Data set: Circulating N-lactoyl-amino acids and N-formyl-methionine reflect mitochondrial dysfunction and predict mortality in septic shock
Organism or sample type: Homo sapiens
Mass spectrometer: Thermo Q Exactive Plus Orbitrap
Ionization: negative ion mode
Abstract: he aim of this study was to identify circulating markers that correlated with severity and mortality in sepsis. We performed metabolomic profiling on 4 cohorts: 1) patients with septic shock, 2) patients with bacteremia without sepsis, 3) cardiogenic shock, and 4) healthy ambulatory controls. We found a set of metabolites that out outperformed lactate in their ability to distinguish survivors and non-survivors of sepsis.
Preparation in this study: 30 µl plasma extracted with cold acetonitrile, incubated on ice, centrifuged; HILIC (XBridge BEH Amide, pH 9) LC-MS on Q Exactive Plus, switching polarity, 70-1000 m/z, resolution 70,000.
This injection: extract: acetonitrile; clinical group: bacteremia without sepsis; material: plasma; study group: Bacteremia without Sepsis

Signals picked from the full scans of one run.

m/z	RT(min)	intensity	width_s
302.661	4.61	6.2e4	6
259.013	4.61	5.2e4	5
303.669	4.61	4.3e4	5
132.030	4.61	3.9e4	8
323.110	4.61	2.9e4	5
171.041	4.63	2.8e5	6
157.025	4.63	2.5e5	5
147.066	4.63	1.5e5	7
211.001	4.63	1.4e5	5
113.036	4.63	1.4e5	7
239.025	4.63	1.3e5	6
434.021	4.63	8.3e4	6
412.039	4.63	6.3e4	5
192.088	4.63	3.7e4	10
99.007	4.65	5.9e5	18
394.029	4.65	4.6e5	7
326.125	4.65	3.0e5	6
102.056	4.65	2.4e5	7
350.039	4.65	2.2e5	6
332.145	4.65	1.9e5	7
244.032	4.65	1.9e5	5
416.011	4.65	1.7e5	6
454.050	4.65	1.7e5	6
286.079	4.65	1.5e5	5
265.123	4.65	1.4e5	5
159.078	4.65	7.1e4	5
180.060	4.65	6.0e4	5
76.970	4.65	5.3e4	7
339.110	4.65	4.7e4	8
282.057	4.65	4.6e4	5
127.051	4.65	4.3e4	24
365.135	4.65	4.0e4	5
217.961	4.65	3.5e4	14
282.083	4.65	3.3e4	5
128.010	4.65	2.9e4	8
334.126	4.67	5.9e5	5
94.981	4.67	3.7e5	8
119.017	4.67	3.0e5	21
178.072	4.67	2.0e5	6
283.030	4.67	2.0e5	6
100.986	4.67	2.0e5	10
296.099	4.67	1.8e5	10
234.976	4.67	1.8e5	37
375.152	4.67	1.5e5	5
164.978	4.67	9.7e4	10
145.062	4.67	8.4e4	10
152.048	4.67	8.3e4	8
141.067	4.67	8.2e4	6
142.996	4.67	8.1e4	7
182.989	4.67	7.8e4	8
236.971	4.67	7.5e4	43
217.119	4.67	7.4e4	6
144.976	4.67	6.7e4	8
173.082	4.67	5.1e4	8
282.034	4.67	4.6e4	11
186.077	4.67	3.6e4	13
118.051	4.67	3.4e4	5
325.077	4.67	3.4e4	6
103.004	4.69	7.7e5	23
213.113	4.69	1.4e5	6
331.071	4.69	6.4e4	8
158.046	4.69	5.7e4	5
225.088	4.69	4.3e4	8
209.067	4.69	3.5e4	8
204.014	4.71	7.6e5	7
286.017	4.71	2.0e5	6
266.014	4.71	1.8e5	6
346.038	4.71	9.8e4	6
368.020	4.71	8.7e4	4
143.916	4.71	4.5e4	31
473.178	4.71	3.7e4	7
173.093	4.71	3.6e4	7
609.313	4.72	4.0e5	6
226.058	4.72	2.4e5	8
504.132	4.72	2.0e5	6
239.991	4.72	1.9e5	11
283.078	4.72	1.6e5	6
469.056	4.72	1.4e5	8
244.006	4.72	1.1e5	5
631.295	4.72	7.0e4	5
378.081	4.72	6.0e4	8
225.996	4.72	5.1e4	7
139.019	4.72	4.1e4	7
403.122	4.74	2.0e5	6
311.666	4.74	1.9e5	6
142.087	4.74	1.2e5	6
267.010	4.74	1.1e5	7
409.035	4.74	1.1e5	7
132.067	4.74	8.7e4	6
199.098	4.74	8.0e4	5
269.060	4.74	7.6e4	7
201.113	4.74	5.9e4	6
336.658	4.74	5.2e4	6
284.052	4.74	3.6e4	7
592.075	4.76	8.6e5	7
468.171	4.76	8.4e5	6
222.135	4.76	7.1e5	18
214.102	4.76	3.5e5	6
590.109	4.76	2.2e5	6
673.192	4.76	2.2e5	5
322.065	4.76	2.1e5	6
171.041	4.76	2.1e5	7
561.120	4.76	2.0e5	6
343.187	4.76	1.4e5	5
608.049	4.76	1.4e5	6
797.095	4.76	1.3e5	5
327.066	4.76	1.1e5	8
539.138	4.76	1.1e5	6
106.044	4.76	9.0e4	5
344.073	4.76	8.4e4	7
305.039	4.76	8.1e4	7
445.012	4.76	8.1e4	7
297.146	4.76	7.7e4	7
766.142	4.76	7.5e4	5
241.988	4.76	6.9e4	9
93.035	4.76	6.4e4	7
238.025	4.76	5.9e4	6
467.091	4.76	5.9e4	6
208.061	4.76	4.8e4	5
242.985	4.76	4.4e4	38
104.007	4.76	2.9e4	32
385.088	4.78	7.8e5	6
360.130	4.78	6.6e5	6
262.070	4.78	5.6e5	7
264.035	4.78	3.9e5	12
112.015	4.78	3.6e5	8
122.000	4.78	3.1e5	8
403.027	4.78	2.9e5	6
140.023	4.78	2.3e5	8
383.123	4.78	2.0e5	6
163.040	4.78	1.4e5	6
466.205	4.78	1.4e5	5
202.049	4.78	1.3e5	7
181.064	4.78	9.7e4	8
339.056	4.78	9.0e4	6
397.116	4.78	6.7e4	14
324.073	4.78	6.7e4	6
401.062	4.78	5.3e4	6
361.007	4.78	4.5e4	5
213.096	4.78	4.4e4	6
108.020	4.78	3.5e4	29
213.078	4.78	3.4e4	21
606.083	4.78	3.4e4	5
94.972	4.78	3.0e4	21
223.050	4.78	2.9e4	13
736.131	4.80	3.7e5	5
166.003	4.80	1.6e5	9
612.227	4.80	1.4e5	5
125.900	4.80	5.9e4	14
166.029	4.80	4.5e4	5
111.031	4.82	3.0e5	5
182.115	4.82	2.5e5	5
880.187	4.82	2.0e5	3
339.092	4.82	2.0e5	8
443.167	4.82	1.3e5	5
165.023	4.82	1.3e5	8
217.083	4.82	9.0e4	7
280.084	4.82	7.7e4	9
281.957	4.82	7.1e4	9
157.050	4.82	4.7e4	37
129.031	4.82	3.2e4	8
82.954	4.84	8.6e5	6
150.055	4.84	8.4e5	6
348.070	4.84	8.0e5	6
116.067	4.84	6.2e5	5
426.014	4.84	5.3e5	6
389.084	4.84	5.2e5	6
483.148	4.84	4.3e5	6
513.141	4.84	3.8e5	6
84.951	4.84	3.2e5	26
362.065	4.84	2.8e5	6
191.020	4.84	2.6e5	11
229.048	4.84	2.6e5	5
116.030	4.84	2.5e5	5
116.065	4.84	2.3e5	5
175.025	4.84	2.0e5	6
200.986	4.84	1.9e5	6
194.906	4.84	1.8e5	13
115.921	4.84	1.3e5	6
471.126	4.84	1.2e5	5
410.050	4.84	1.1e5	5
106.041	4.84	9.6e4	72
466.121	4.84	9.3e4	5
333.057	4.84	9.0e4	11
364.062	4.84	8.0e4	5
384.047	4.84	7.7e4	8
90.010	4.84	7.5e4	58
325.096	4.84	7.3e4	6
408.091	4.84	7.3e4	5
84.029	4.84	6.7e4	21
199.007	4.84	6.0e4	8
343.995	4.84	5.5e4	7
88.988	4.84	5.2e4	9
277.074	4.84	4.9e4	11
115.004	4.84	4.8e4	16
181.000	4.84	4.8e4	11
263.018	4.84	4.1e4	13
227.087	4.84	3.9e4	8
215.015	4.84	3.1e4	17
126.003	4.86	7.9e5	5
296.135	4.86	5.7e5	6
134.028	4.86	5.0e5	5
132.868	4.86	2.0e5	5
278.981	4.86	1.6e5	11
200.969	4.86	1.6e5	6
473.141	4.86	1.4e5	5
156.064	4.86	1.3e5	7
136.007	4.86	7.9e4	8
145.014	4.86	7.4e4	12
112.937	4.86	7.2e4	3
364.044	4.86	6.3e4	5
214.049	4.86	5.1e4	6
204.088	4.86	4.6e4	11
138.020	4.86	4.1e4	24
198.075	4.88	6.5e5	7
134.895	4.88	5.5e5	7
455.131	4.88	4.5e5	6
144.066	4.88	3.7e5	6
326.109	4.88	2.8e5	9
723.114	4.88	2.0e5	3
104.036	4.88	1.7e5	7
620.082	4.88	1.5e5	6
745.096	4.88	1.5e5	3
576.118	4.88	1.1e5	5
228.960	4.88	1.1e5	5
477.113	4.88	1.0e5	6
134.865	4.88	9.6e4	6
98.949	4.88	8.8e4	15
292.034	4.88	8.0e4	7
80.965	4.88	7.3e4	7
158.939	4.88	7.2e4	16
307.047	4.90	3.6e5	7
521.033	4.90	3.2e5	5
499.052	4.90	2.7e5	5
136.892	4.90	1.4e5	9
191.108	4.90	1.3e5	9
279.060	4.90	1.0e5	6
189.040	4.90	9.1e4	8
84.046	4.90	8.3e4	9
345.097	4.90	6.5e4	6
174.077	4.90	6.3e4	5
316.045	4.90	4.9e4	16
99.926	4.90	4.1e4	9
134.036	4.90	3.5e4	40
281.067	4.92	8.5e5	7
275.032	4.92	6.1e5	7
418.001	4.92	4.1e5	6
543.015	4.92	2.7e5	5
417.155	4.92	2.3e5	5
286.978	4.92	2.1e5	6
423.175	4.92	1.7e5	5
564.997	4.92	1.7e5	6
285.095	4.92	1.6e5	8
310.103	4.92	1.5e5	13
150.017	4.92	1.4e5	9
123.961	4.92	1.3e5	7
357.035	4.92	6.3e4	6
310.009	4.92	5.5e4	5
292.140	4.94	6.6e5	13
206.010	4.94	6.5e5	12
329.029	4.94	5.3e5	8
298.160	4.94	4.4e5	14
357.111	4.94	3.7e5	5
476.025	4.94	1.8e5	6
156.053	4.94	1.8e5	13
181.966	4.94	1.5e5	7
353.007	4.94	1.5e5	8
164.000	4.94	1.4e5	7
208.985	4.94	1.2e5	6
192.030	4.94	8.8e4	11
122.025	4.94	8.0e4	50
334.081	4.94	7.8e4	5
185.994	4.94	5.1e4	6
349.125	4.96	5.7e5	9
293.069	4.96	4.8e5	6
123.056	4.96	1.0e5	12
292.072	4.96	1.0e5	5
338.110	4.96	1.0e5	8
151.051	4.96	7.2e4	7
143.915	4.96	6.1e4	5
221.984	4.96	5.7e4	6
174.105	4.96	5.3e4	5
158.989	4.96	5.0e4	13
239.991	4.96	5.0e4	6
118.041	4.98	3.3e5	4
158.119	4.98	1.4e5	5
327.030	4.98	6.6e4	7
261.029	5.00	2.2e5	8
116.972	5.00	2.1e5	7
245.043	5.00	1.3e5	7
262.037	5.00	1.3e5	5
193.018	5.02	3.3e5	14
142.051	5.02	2.9e5	7
264.035	5.02	2.8e5	8
355.146	5.02	2.8e5	8
210.038	5.02	2.5e5	13
160.062	5.02	2.3e5	8
213.113	5.02	1.8e5	8
365.114	5.02	1.8e5	7
115.053	5.02	1.8e5	6
288.014	5.02	1.4e5	8
332.130	5.02	9.0e4	6
248.072	5.04	8.5e5	17
146.082	5.04	7.6e5	8
287.052	5.04	7.6e5	6
291.103	5.04	6.1e5	9
210.088	5.04	6.0e5	5
163.025	5.04	4.2e5	23
111.020	5.04	3.9e5	7
125.004	5.04	2.7e5	8
326.146	5.04	2.6e5	7
231.099	5.04	2.4e5	8
78.986	5.04	2.4e5	8
309.088	5.04	1.8e5	7
375.141	5.04	1.3e5	7
262.070	5.04	1.2e5	8
81.953	5.04	1.0e5	6
285.083	5.06	8.6e5	10
299.136	5.06	8.0e5	5
184.098	5.06	7.1e5	9
362.122	5.06	6.8e5	5
132.067	5.06	6.2e5	5
219.045	5.06	6.0e5	8
125.007	5.06	5.8e5	7
506.151	5.06	4.4e5	7
313.116	5.06	4.3e5	8
185.066	5.06	4.0e5	6
306.086	5.06	3.4e5	5
512.171	5.06	3.1e5	7
302.155	5.06	3.0e5	10
332.166	5.06	2.7e5	7
369.121	5.06	2.2e5	8
370.181	5.06	2.1e5	10
185.159	5.06	1.8e5	9
203.104	5.06	1.7e5	7
246.981	5.06	1.7e5	8
186.077	5.06	1.6e5	16
353.157	5.06	1.4e5	5
344.135	5.06	1.4e5	7
328.106	5.06	1.4e5	21
156.067	5.06	1.2e5	8
172.098	5.06	1.1e5	13
340.145	5.06	1.1e5	14
167.046	5.06	1.0e5	8
243.135	5.06	9.1e4	14
272.098	5.08	4.8e5	12
275.108	5.08	4.4e5	10
241.093	5.08	4.2e5	6
278.118	5.08	4.1e5	10
199.098	5.08	3.6e5	5
334.126	5.08	3.1e5	10
364.161	5.08	2.8e5	9
185.057	5.08	2.7e5	5
259.013	5.08	2.7e5	6
201.113	5.08	2.3e5	5
179.135	5.08	2.2e5	9
88.004	5.08	2.1e5	16
270.092	5.08	1.8e5	12
173.093	5.08	1.6e5	7
314.092	5.08	1.6e5	8
112.040	5.08	1.5e5	15
107.035	5.09	4.0e5	12
179.045	5.09	2.9e5	9
92.031	5.09	2.9e5	10
84.009	5.09	1.9e5	13
96.009	5.09	1.8e5	27
263.012	5.09	1.3e5	7
185.090	5.09	1.2e5	7
313.105	5.09	8.6e4	14
138.056	5.09	8.4e4	12
92.975	5.09	8.0e4	59
238.994	5.09	7.2e4	8
237.091	5.11	6.7e5	6
99.009	5.11	6.0e5	8
145.062	5.11	4.6e5	8
491.729	5.11	4.1e5	6
133.051	5.11	3.2e5	6
312.094	5.11	3.1e5	9
485.167	5.11	2.6e5	6
321.080	5.11	2.6e5	17
401.076	5.11	2.6e5	13
318.113	5.11	2.6e5	9
120.045	5.11	2.4e5	12
624.339	5.11	2.4e5	7
112.986	5.11	2.4e5	6
264.072	5.11	2.3e5	12
324.131	5.11	2.2e5	5
221.062	5.11	2.0e5	15
331.145	5.11	1.8e5	7
215.047	5.11	1.7e5	13
307.084	5.11	1.4e5	15
199.007	5.11	1.3e5	20
73.997	5.11	1.2e5	13
558.210	5.11	9.2e4	19
178.072	5.11	8.7e4	16
88.041	5.13	6.9e5	5
143.024	5.13	6.0e5	14
494.739	5.13	5.8e5	7
216.099	5.13	4.9e5	5
342.123	5.13	4.5e5	6
